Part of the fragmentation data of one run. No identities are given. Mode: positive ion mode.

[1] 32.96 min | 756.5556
```
86.080 4
184.099 100
185.048 28
186.035 12
570.515 6
```

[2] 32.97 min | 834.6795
```
86.085 7
146.920 4
184.024 100
651.551 16
775.584 6
```

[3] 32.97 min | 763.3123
```
184.076 100
185.008 34
186.069 21
286.220 9
```

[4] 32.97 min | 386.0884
```
73.006 22
74.022 18
90.937 20
98.951 17
149.014 27
149.991 16
166.980 18
218.954 37
221.210 25
222.162 42
224.926 87
226.051 92
238.967 34
240.073 49
245.014 39
295.969 14
299.954 17
357.701 100
```

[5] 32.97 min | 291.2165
```
56.966 100
58.911 22
81.067 26
95.022 34
97.064 27
99.036 21
104.946 47
109.132 40
121.055 88
123.131 44
151.086 22
159.083 24
197.017 53
213.124 26
231.233 23
235.134 25
249.242 27
255.116 22
```

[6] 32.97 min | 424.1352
```
89.054 8
99.003 100
132.990 6
239.252 4
352.125 11
381.770 6
407.087 5
```

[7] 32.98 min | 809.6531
```
146.965 9
184.022 100
185.058 12
604.581 6
626.594 28
750.599 18
809.665 19
```

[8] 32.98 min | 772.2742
```
146.961 22
184.061 35
225.138 9
239.113 10
240.126 11
315.341 100
383.788 11
425.845 16
467.878 13
509.980 23
513.814 11
541.890 14
570.573 19
577.959 11
592.564 50
605.026 9
715.008 14
716.602 25
```

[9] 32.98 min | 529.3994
```
102.097 17
103.048 7
123.115 11
184.089 100
185.176 32
284.128 5
285.124 15
313.296 5
369.213 31
369.753 9
407.007 6
458.332 6
471.195 6
480.525 5
494.368 5
495.559 8
501.529 5
512.362 44
```

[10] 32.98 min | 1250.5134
```
264.291 100
439.851 20
468.855 17
550.894 17
578.847 30
597.417 21
619.826 22
620.892 26
671.031 18
688.265 20
724.898 18
727.932 27
786.364 19
878.358 17
976.555 35
1006.466 23
1018.401 41
1173.169 22
```

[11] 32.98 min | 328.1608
```
56.978 8
70.992 5
73.051 11
84.953 4
90.985 10
98.973 14
221.043 83
225.043 28
227.087 4
234.295 5
239.053 100
251.118 4
251.927 6
```

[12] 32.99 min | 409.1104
```
56.954 44
71.076 43
83.039 50
85.008 29
95.110 47
100.966 43
111.050 29
123.019 36
161.096 36
229.036 90
235.161 25
243.282 32
258.873 28
271.028 100
295.217 25
349.179 38
380.915 36
391.377 84
```

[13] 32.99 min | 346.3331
```
55.023 33
57.002 87
68.955 100
74.076 48
80.921 72
87.019 58
87.993 52
95.000 64
97.095 93
99.038 78
109.137 50
111.103 37
121.148 85
134.997 53
149.020 76
246.100 49
272.074 32
304.070 44
```

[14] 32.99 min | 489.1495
```
72.997 15
95.015 11
102.006 10
105.034 100
106.021 10
119.097 20
120.062 16
123.016 43
277.937 12
328.169 12
377.194 53
400.882 18
402.921 10
411.035 33
411.410 44
418.922 54
433.326 12
471.128 19
```

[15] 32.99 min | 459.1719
```
72.924 17
90.981 15
149.067 44
149.989 20
159.062 92
166.998 27
167.921 29
221.072 45
222.081 41
224.973 80
226.080 54
239.088 47
240.052 54
283.092 11
298.950 39
299.975 46
369.936 12
383.338 100
```

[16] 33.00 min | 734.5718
```
184.051 100
185.050 19
264.233 4
```

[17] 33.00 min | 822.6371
```
184.099 100
639.533 11
763.658 9
```

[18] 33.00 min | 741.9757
```
184.096 16
382.722 19
398.682 15
410.789 32
411.155 14
424.794 17
425.741 26
452.888 46
466.752 14
467.734 39
481.740 14
494.928 61
509.862 75
510.363 10
512.804 12
536.946 88
576.760 25
618.846 100
```

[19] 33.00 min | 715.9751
```
358.757 24
386.755 100
401.740 33
428.773 83
443.757 35
469.922 22
470.853 60
485.892 30
512.988 91
516.769 39
523.824 26
538.803 21
544.920 42
565.909 24
566.815 27
580.903 35
581.233 27
608.059 63
```

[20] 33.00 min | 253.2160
```
56.989 64
69.011 40
71.073 19
81.066 31
85.073 22
95.046 56
98.976 100
107.136 18
109.115 41
123.056 23
137.083 32
140.959 66
161.181 17
179.044 44
197.115 97
225.073 21
228.989 35
235.168 28
```

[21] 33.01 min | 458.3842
```
71.069 13
73.917 10
87.951 16
108.996 15
121.031 7
127.070 84
153.098 20
161.180 8
181.061 48
185.153 9
194.186 11
199.062 13
203.146 43
308.348 100
315.083 8
337.301 8
358.936 11
402.129 10
```

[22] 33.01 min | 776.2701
```
356.792 26
384.796 48
399.686 18
426.783 53
441.794 30
468.896 51
483.834 34
510.958 100
514.773 46
526.885 19
542.901 54
552.954 22
578.932 61
592.150 30
593.580 20
605.965 40
652.686 18
716.026 65
```

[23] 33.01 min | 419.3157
```
56.959 67
70.988 84
80.964 11
84.986 36
86.095 14
95.086 23
96.978 8
123.135 17
148.914 56
149.968 31
150.982 43
171.118 100
172.176 62
256.173 9
311.118 9
361.127 18
385.423 10
403.158 13
```

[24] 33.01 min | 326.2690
```
57.056 35
58.953 87
61.941 13
69.025 13
71.056 28
83.963 6
88.070 72
89.010 21
99.898 12
117.122 9
121.111 19
125.137 7
165.200 8
183.040 24
203.083 7
242.021 100
269.029 7
309.251 8
```

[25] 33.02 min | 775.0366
```
184.038 16
221.065 6
225.079 7
239.025 9
240.234 8
299.093 7
314.352 66
315.351 100
425.816 15
440.669 6
467.718 8
468.072 6
509.879 20
513.791 10
541.881 7
577.931 8
605.033 7
714.966 14
```

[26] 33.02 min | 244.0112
```
54.947 84
72.970 25
83.091 100
95.107 4
112.014 4
160.001 15
188.061 7
215.984 7
225.968 5
```

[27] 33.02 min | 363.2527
```
56.919 62
71.019 6
89.053 5
123.083 9
148.953 100
202.090 6
251.020 21
307.153 5
327.267 4
345.266 7
```

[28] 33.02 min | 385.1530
```
73.052 31
91.084 26
148.964 29
167.025 23
221.079 27
222.056 20
223.090 51
225.080 68
226.137 39
226.978 100
239.078 37
240.061 22
241.059 30
281.143 14
298.073 16
299.011 36
301.063 42
358.771 30
```

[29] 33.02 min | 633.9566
```
264.098 28
265.306 67
266.279 40
370.693 20
383.809 100
384.832 26
398.756 23
399.718 25
426.061 42
440.679 22
467.953 95
468.765 23
482.902 54
483.897 25
509.932 56
524.997 41
551.995 86
615.718 36
```

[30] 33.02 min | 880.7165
```
86.089 7
184.131 100
185.098 14
305.925 6
```

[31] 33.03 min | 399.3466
```
56.941 66
71.023 45
83.035 27
86.099 21
88.116 81
101.043 32
110.965 36
129.028 40
147.016 21
175.001 22
199.042 36
221.140 59
249.229 73
267.149 91
277.141 100
295.245 35
356.895 53
372.722 82
```

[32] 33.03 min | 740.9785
```
72.965 5
184.023 100
185.147 28
225.151 5
344.926 6
396.771 5
409.841 6
423.929 9
439.118 4
451.853 5
493.770 5
494.084 4
508.699 6
535.674 10
536.174 6
617.548 6
617.989 5
681.466 5
```

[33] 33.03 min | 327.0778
```
57.054 12
72.979 9
81.008 9
90.973 8
98.971 31
111.144 6
152.982 7
221.055 82
225.033 34
228.994 7
230.026 8
233.040 6
233.806 8
234.123 8
239.082 100
243.932 8
252.080 8
310.239 6
```

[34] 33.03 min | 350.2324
```
57.020 30
85.091 24
99.034 31
108.982 21
133.060 64
143.079 22
147.067 49
161.090 32
163.972 62
170.994 74
209.072 50
229.001 28
230.034 41
234.152 31
252.052 79
294.156 100
304.144 21
332.332 22
```

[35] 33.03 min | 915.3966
```
87.986 23
142.099 100
146.965 21
206.151 20
283.818 44
365.044 17
483.684 27
587.437 19
614.515 30
625.586 33
647.551 79
663.655 18
722.495 47
750.512 19
771.378 48
777.745 18
830.609 76
838.967 23
```

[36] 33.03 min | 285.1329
```
54.954 41
56.967 55
62.914 21
68.986 27
71.033 32
81.020 20
88.013 66
88.964 35
90.119 24
99.012 100
142.028 81
143.117 62
144.049 99
159.957 26
160.966 30
197.123 20
267.145 43
268.966 69
```

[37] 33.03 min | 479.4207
```
88.067 19
142.098 100
166.969 11
220.944 10
221.945 10
223.042 13
225.009 11
226.913 11
228.066 15
238.909 12
241.117 23
296.991 11
298.129 12
300.908 10
302.032 17
371.969 18
372.290 10
423.205 12
```

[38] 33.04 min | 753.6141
```
86.070 4
184.037 100
185.074 32
186.045 11
570.614 6
```

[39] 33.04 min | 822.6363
```
184.052 100
640.632 4
641.605 24
765.662 23
```

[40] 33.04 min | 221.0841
```
56.978 6
73.034 14
74.965 5
91.060 15
93.107 9
107.073 5
121.094 5
149.038 100
209.047 7
```

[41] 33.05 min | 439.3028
```
56.945 11
102.132 4
327.135 72
379.244 12
383.151 100
```

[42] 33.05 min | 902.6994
```
86.068 5
184.102 100
697.825 4
719.669 7
843.601 18
```

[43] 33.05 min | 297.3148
```
54.927 29
56.989 43
69.010 21
70.991 15
72.980 17
81.023 29
83.043 18
91.050 18
93.057 16
97.050 13
133.059 12
224.901 31
226.146 18
227.139 100
228.960 13
281.111 12
282.890 15
283.228 11
```

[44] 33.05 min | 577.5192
```
66.987 20
69.000 29
71.088 45
81.028 61
83.063 46
85.074 28
95.094 100
97.061 35
109.105 54
111.097 11
121.011 19
125.062 10
135.135 19
137.121 9
239.170 24
247.273 20
265.291 31
313.219 11
```

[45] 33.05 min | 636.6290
```
337.273 51
339.168 68
356.684 19
384.839 13
386.707 18
400.694 28
428.813 40
443.699 13
454.839 14
470.854 19
485.025 14
512.990 14
528.093 15
538.875 21
554.878 20
601.552 57
618.725 100
636.622 61
```

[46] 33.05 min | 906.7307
```
86.025 5
184.115 100
185.125 24
185.979 5
```

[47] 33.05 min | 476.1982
```
142.084 100
149.021 39
168.099 23
221.104 24
222.019 33
223.989 26
225.110 35
227.039 46
228.039 25
240.155 45
241.100 39
242.080 26
297.122 24
298.075 39
301.007 37
301.928 45
371.092 24
372.068 74
```

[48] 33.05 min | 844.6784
```
86.085 6
184.030 100
185.053 11
186.111 4
661.552 5
785.518 6
```

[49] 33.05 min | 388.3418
```
56.955 12
71.062 12
73.029 9
74.003 5
83.000 5
91.122 6
101.029 24
111.072 49
129.067 100
147.000 43
226.068 5
226.895 5
285.000 6
298.984 5
354.999 15
355.326 6
```

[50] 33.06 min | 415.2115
```
71.082 6
72.908 4
74.076 5
110.959 4
120.047 100
123.024 4
129.037 7
133.029 5
216.101 11
255.241 5
344.918 10
345.958 11
```

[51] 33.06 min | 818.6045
```
184.054 100
185.072 28
186.062 16
635.532 6
759.588 7
```

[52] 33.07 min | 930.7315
```
85.992 4
184.101 100
185.214 24
```

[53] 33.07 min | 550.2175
```
221.069 8
222.014 8
223.076 8
227.041 8
239.043 10
240.094 11
241.143 9
242.027 6
297.074 6
298.098 5
301.105 6
313.269 5
356.961 20
372.136 9
384.738 100
426.710 52
468.802 29
510.866 14
```

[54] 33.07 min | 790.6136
```
184.043 51
185.081 17
186.055 10
314.341 100
732.614 8
774.274 25
```

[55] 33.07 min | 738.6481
```
86.095 4
184.098 100
185.050 27
186.048 6
313.281 7
453.275 5
557.414 4
599.502 14
681.545 5
```

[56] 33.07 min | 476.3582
```
73.057 15
90.983 9
117.106 6
148.988 46
166.992 45
221.066 67
222.989 5
225.040 85
226.959 11
238.975 100
281.072 17
285.075 4
295.158 71
299.009 74
313.132 18
355.106 12
369.148 65
381.366 29
```

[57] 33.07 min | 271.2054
```
54.945 39
57.043 100
69.077 47
71.025 73
83.095 32
88.038 60
95.071 55
98.979 48
109.144 77
122.984 33
142.079 79
146.920 51
159.098 45
173.163 30
187.053 39
211.022 32
229.094 84
253.211 81
```

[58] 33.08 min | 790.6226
```
86.069 5
184.059 100
185.033 24
186.049 11
731.503 5
```

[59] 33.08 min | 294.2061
```
57.004 28
58.959 4
101.042 9
122.982 8
123.903 6
156.910 9
161.072 50
164.911 16
171.169 5
175.106 11
179.091 10
203.059 33
206.212 5
221.093 100
238.243 7
266.040 4
```

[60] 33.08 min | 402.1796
```
98.978 70
100.024 26
129.033 17
148.998 22
166.944 17
171.153 29
185.026 18
221.092 34
222.055 47
225.125 74
226.033 100
228.014 17
239.091 52
239.898 51
240.244 35
294.991 19
296.072 76
299.924 35
```

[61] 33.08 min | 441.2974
```
57.077 5
68.943 5
81.043 4
95.044 5
99.016 100
135.050 7
153.066 7
159.040 16
181.123 10
265.187 10
315.039 7
339.390 6
341.279 6
352.000 37
381.283 22
384.046 4
385.000 6
385.304 5
```

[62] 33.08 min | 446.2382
```
73.026 27
91.087 18
99.053 58
139.038 6
148.925 14
149.986 10
166.914 18
167.898 7
185.123 8
203.169 22
204.107 20
204.963 10
225.146 12
326.074 10
342.001 16
358.940 19
359.361 6
359.975 100
```

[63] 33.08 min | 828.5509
```
86.098 8
146.927 5
184.030 100
185.049 8
264.243 4
645.534 30
769.468 11
```

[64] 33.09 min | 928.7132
```
86.036 14
97.130 5
146.965 24
723.797 13
745.643 51
869.700 100
870.262 6
```

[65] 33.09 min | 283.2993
```
54.917 12
88.100 38
142.144 100
```

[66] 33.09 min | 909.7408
```
86.059 11
104.134 4
184.056 100
185.038 34
186.088 18
305.923 9
```

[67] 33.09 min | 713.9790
```
354.822 56
382.752 86
397.971 37
398.808 19
424.740 48
425.172 22
466.778 67
470.980 11
481.911 47
508.950 100
512.775 39
519.786 11
540.690 26
541.155 27
562.801 28
576.903 81
589.953 30
603.999 49
```

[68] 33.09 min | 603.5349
```
66.979 46
69.035 31
70.928 40
81.028 62
83.041 66
85.107 26
95.037 100
97.040 38
109.119 52
111.129 37
123.028 27
135.018 28
137.167 25
262.293 19
263.260 38
265.266 32
267.218 23
585.630 19
```

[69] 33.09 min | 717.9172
```
184.038 100
356.692 15
385.860 13
386.700 45
400.731 22
428.773 69
468.966 12
470.866 41
485.895 35
512.998 63
516.931 28
523.776 17
538.689 13
544.080 17
545.045 27
580.900 66
593.860 11
607.989 28
```

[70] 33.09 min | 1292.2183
```
644.264 7
644.668 44
645.685 45
670.649 100
671.713 82
756.383 5
776.563 4
```

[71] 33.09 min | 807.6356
```
86.101 7
184.044 100
184.959 16
624.588 18
748.603 11
```

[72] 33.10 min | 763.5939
```
184.106 100
185.120 34
186.066 21
763.602 18
```

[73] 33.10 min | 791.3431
```
86.030 7
183.962 100
314.339 11
315.336 24
651.546 5
775.451 7
```

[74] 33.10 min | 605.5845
```
236.249 19
237.237 23
238.259 7
252.241 8
253.305 12
254.285 7
264.246 64
265.290 100
266.255 44
282.294 8
283.244 16
284.311 8
347.295 5
571.558 6
588.681 12
```

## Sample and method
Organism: Homo sapiens
Acquired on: Orbitrap Eclipse
Preparation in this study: NIST SRM 1950 plasma lipid extract, capillary nanoLC, nanoelectrospray, Orbitrap Eclipse; data-dependent MS/MS acquired in Orbitrap or linear ion trap.
Sample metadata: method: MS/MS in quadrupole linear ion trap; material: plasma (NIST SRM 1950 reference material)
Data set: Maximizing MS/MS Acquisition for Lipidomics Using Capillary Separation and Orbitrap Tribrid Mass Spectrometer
